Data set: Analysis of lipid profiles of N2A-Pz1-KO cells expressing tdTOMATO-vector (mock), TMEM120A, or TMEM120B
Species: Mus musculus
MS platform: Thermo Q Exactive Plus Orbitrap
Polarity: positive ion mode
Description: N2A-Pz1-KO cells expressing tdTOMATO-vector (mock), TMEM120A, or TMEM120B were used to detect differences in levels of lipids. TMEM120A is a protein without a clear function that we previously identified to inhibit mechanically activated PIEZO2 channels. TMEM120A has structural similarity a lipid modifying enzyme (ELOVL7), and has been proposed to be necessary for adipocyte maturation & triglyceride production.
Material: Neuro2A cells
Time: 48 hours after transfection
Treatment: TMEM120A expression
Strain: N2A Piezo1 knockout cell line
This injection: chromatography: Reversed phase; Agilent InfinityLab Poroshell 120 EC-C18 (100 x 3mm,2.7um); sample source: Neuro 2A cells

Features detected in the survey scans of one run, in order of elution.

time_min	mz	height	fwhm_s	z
11.79	380.3129	7.5e4	10	-
11.80	418.3520	2.4e5	13	-
11.80	407.2277	2.0e5	10	1
11.80	423.3074	1.9e5	12	1
11.81	758.4930	7.3e5	12	1
11.81	430.3521	5.4e5	11	1
11.82	474.4421	1.1e5	11	-
11.82	436.3110	8.1e4	11	-
11.83	413.3253	1.2e5	10	1
11.83	374.3622	8.3e4	18	-
11.85	435.3075	3.3e5	11	-
11.85	357.3833	1.0e5	10	-
11.85	548.4514	7.4e4	13	-
11.85	444.4040	4.2e5	12	1
11.85	334.3072	1.4e5	11	-
11.85	618.4120	1.3e5	13	1
11.85	390.3483	7.4e4	11	-
11.86	343.3677	3.0e5	12	1
11.86	399.4302	1.6e5	16	1
11.86	430.3885	1.3e5	12	-
11.86	552.4828	7.7e4	13	-
11.86	300.3167	7.6e4	9	-
11.86	467.3699	7.3e4	11	-
11.87	1105.0059	8.3e4	10	-
11.87	686.8999	8.3e4	5	2
11.89	468.4405	6.6e5	13	1
11.89	326.3128	3.9e5	11	1
11.89	370.3311	7.4e4	19	-
11.90	417.3356	1.2e5	15	1
11.90	385.4146	9.3e4	10	-
11.90	358.3423	9.1e4	11	-
11.90	670.9007	8.7e4	7	-
11.91	700.8844	4.6e5	10	2
11.91	711.8754	2.5e5	10	2
11.91	428.4568	6.0e5	11	1
11.91	442.4724	4.1e5	12	1
11.91	342.3554	2.9e5	11	-
11.91	669.8976	2.7e5	9	2
11.91	384.3464	8.4e4	20	-
11.91	1000.5591	8.2e4	17	1
11.92	689.8934	6.5e5	11	2
11.93	784.5086	3.2e5	12	1
11.93	414.4412	7.4e4	12	-
11.94	580.4329	5.5e5	13	1
11.94	602.4148	1.2e5	12	1
11.94	399.3250	1.1e5	19	-
11.94	363.3339	9.9e4	9	-
11.95	610.4434	1.4e5	12	1
11.97	1195.2192	1.2e5	11	1
11.98	477.3931	8.0e4	13	-
11.98	324.3255	7.9e4	13	-
11.98	951.5619	7.3e4	31	-
11.98	588.3541	5.3e5	12	2
11.98	578.3664	2.9e5	10	-
11.99	650.4746	4.3e5	13	1
11.99	1175.7010	2.1e5	12	1
11.99	405.3677	1.0e5	10	-
11.99	807.5710	9.7e4	10	1
11.99	356.3517	8.7e4	54	-
12.00	1153.7192	7.4e5	11	1
12.00	862.6236	5.0e5	10	-
12.00	376.3778	1.6e5	11	-
12.00	599.3450	1.5e5	11	2
12.00	351.3252	1.3e5	13	-
12.00	864.6302	1.0e5	8	-
12.00	754.5125	7.5e4	26	-
12.00	406.3693	7.3e4	12	-
12.01	854.5375	7.2e5	37	1
12.01	606.4485	6.9e5	15	1
12.01	775.2831	5.4e5	36	-
12.01	875.4001	3.5e5	27	1
12.01	792.5738	2.7e5	16	1
12.01	388.3585	2.2e5	11	-
12.01	381.3356	1.3e5	14	-
12.01	538.3862	1.3e5	11	-
12.01	700.5711	9.8e4	11	-
12.01	578.8677	9.4e4	12	-
12.01	387.3614	9.1e4	19	-
12.01	327.2888	8.7e4	16	-
12.01	413.4459	8.5e4	20	-
12.02	861.3844	6.8e5	37	1
12.02	434.3834	5.4e5	12	1
12.02	360.2892	4.3e5	11	1
12.02	439.3387	3.9e5	12	1
12.02	327.3252	1.4e5	12	-
12.03	348.3254	7.5e5	12	-
12.03	863.6271	2.8e5	11	-
12.03	411.3245	1.5e5	8	-
12.03	353.2807	1.4e5	9	-
12.03	354.2842	8.2e4	33	-
12.04	711.6462	4.2e5	9	1
12.04	393.3138	1.9e5	17	-
12.04	462.4145	1.0e5	12	-
12.04	384.2949	8.1e4	17	-
12.04	390.3934	7.2e5	10	1
12.05	369.3243	2.4e5	12	-
12.05	950.5587	1.2e5	25	-
12.05	552.1961	1.1e5	10	-
12.05	847.3687	1.0e5	40	-
12.05	331.2990	1.0e5	11	-
12.05	508.4566	7.3e4	13	-
12.06	349.3288	2.3e5	10	-
12.06	525.5347	2.0e5	15	1
12.06	326.3412	1.9e5	11	-
12.06	751.5668	7.6e4	17	-
12.07	673.5270	1.5e5	13	-
12.07	628.4305	1.2e5	17	-
12.07	411.3826	1.1e5	17	-
12.07	590.4327	8.9e4	10	-
12.07	720.4800	8.8e4	11	1
12.08	383.2914	1.9e5	11	-
12.08	696.4799	9.1e4	13	-
12.09	405.2992	1.7e5	21	1
12.09	750.5636	1.6e5	12	-
12.09	819.5928	1.1e5	22	-
12.09	341.2444	1.1e5	12	-
12.09	576.4172	8.3e4	9	-
12.10	386.3621	1.1e5	17	-
12.10	370.3673	1.0e5	19	-
12.10	706.5369	9.9e4	21	1
12.10	594.5447	1.8e5	8	1
12.10	691.9110	1.2e5	12	2
12.11	776.5789	6.0e5	17	1
12.11	580.5291	3.3e5	8	1
12.11	494.5652	2.7e5	13	-
12.11	818.5894	2.2e5	20	-
12.11	319.2627	2.0e5	10	1
12.11	515.4064	1.2e5	13	-
12.11	874.5428	1.0e5	8	-
12.11	674.5305	7.8e4	15	-
12.12	461.3981	3.6e5	14	1
12.12	383.3301	2.5e5	16	-
12.12	565.4053	1.3e5	17	-
12.12	705.6551	1.3e5	6	1
12.12	636.4590	1.1e5	18	1
12.12	750.5273	1.1e5	12	1
12.12	780.5738	1.0e5	16	1
12.12	524.3940	1.0e5	13	-
12.13	814.5412	1.7e5	20	-
12.13	538.4824	1.3e5	12	-
12.13	529.3494	7.6e4	13	-
12.14	902.5589	1.6e5	19	1
12.14	738.5632	1.6e5	15	-
12.14	898.2709	8.9e4	20	-
12.15	704.6516	2.7e5	6	-
12.15	487.4827	2.5e5	9	1
12.15	393.3331	1.4e5	13	-
12.15	501.4983	1.2e5	8	-
12.15	355.3677	9.7e4	13	-
12.15	373.2730	8.2e4	20	-
12.16	425.4458	6.2e5	12	1
12.16	388.3777	1.8e5	15	-
12.16	376.2969	1.5e5	11	-
12.17	398.3734	2.5e5	13	-
12.17	542.4318	2.5e5	13	-
12.17	311.2575	1.5e5	17	-
12.17	312.2891	1.2e5	10	-
12.17	564.4016	3.9e5	16	-
12.17	411.4302	2.1e5	13	1
12.17	343.3199	2.0e5	13	1
12.17	439.4615	1.6e5	12	-
12.17	766.5490	8.4e4	15	-
12.17	685.9105	7.5e4	9	-
12.18	840.5573	2.3e5	34	1
12.18	858.2778	8.9e4	22	-
12.18	586.3836	8.2e4	18	-
12.18	443.3876	7.3e4	13	-
12.19	723.5353	5.5e5	13	1
12.19	314.3047	3.4e5	12	1
12.19	541.5295	2.7e5	12	1
12.19	876.2892	1.8e5	22	1
12.19	552.4251	1.8e5	11	-
12.19	492.3652	1.6e5	11	1
12.19	729.5054	1.5e5	15	-
12.19	798.5609	1.4e5	14	1
12.19	507.3673	9.2e4	16	-
12.19	495.5685	8.5e4	14	-
12.20	676.6786	3.7e5	8	1
12.20	747.5160	2.7e5	16	1
12.20	445.4358	1.7e5	13	1
12.20	698.6607	1.0e5	8	-
12.20	393.3694	8.1e4	11	-
12.21	382.3673	3.1e5	11	1
12.21	744.5139	3.0e5	10	1
12.21	321.3147	2.1e5	12	1
12.21	385.3457	1.7e5	15	-
12.21	397.4145	1.3e5	12	-
12.21	371.3512	1.3e5	11	-
12.21	774.4879	1.1e5	10	-
12.21	832.4951	1.1e5	18	-
12.21	760.5465	8.2e4	18	-
12.22	928.5743	5.5e5	19	1
12.22	369.3832	4.5e5	13	1
12.22	409.3281	1.8e5	12	1
12.22	812.5417	1.3e5	11	1
12.23	340.3477	7.3e5	13	-
12.23	675.6752	7.0e5	8	-
12.23	676.4901	5.5e5	18	1
12.23	422.3597	3.9e5	11	1
12.23	810.5108	3.5e5	18	1
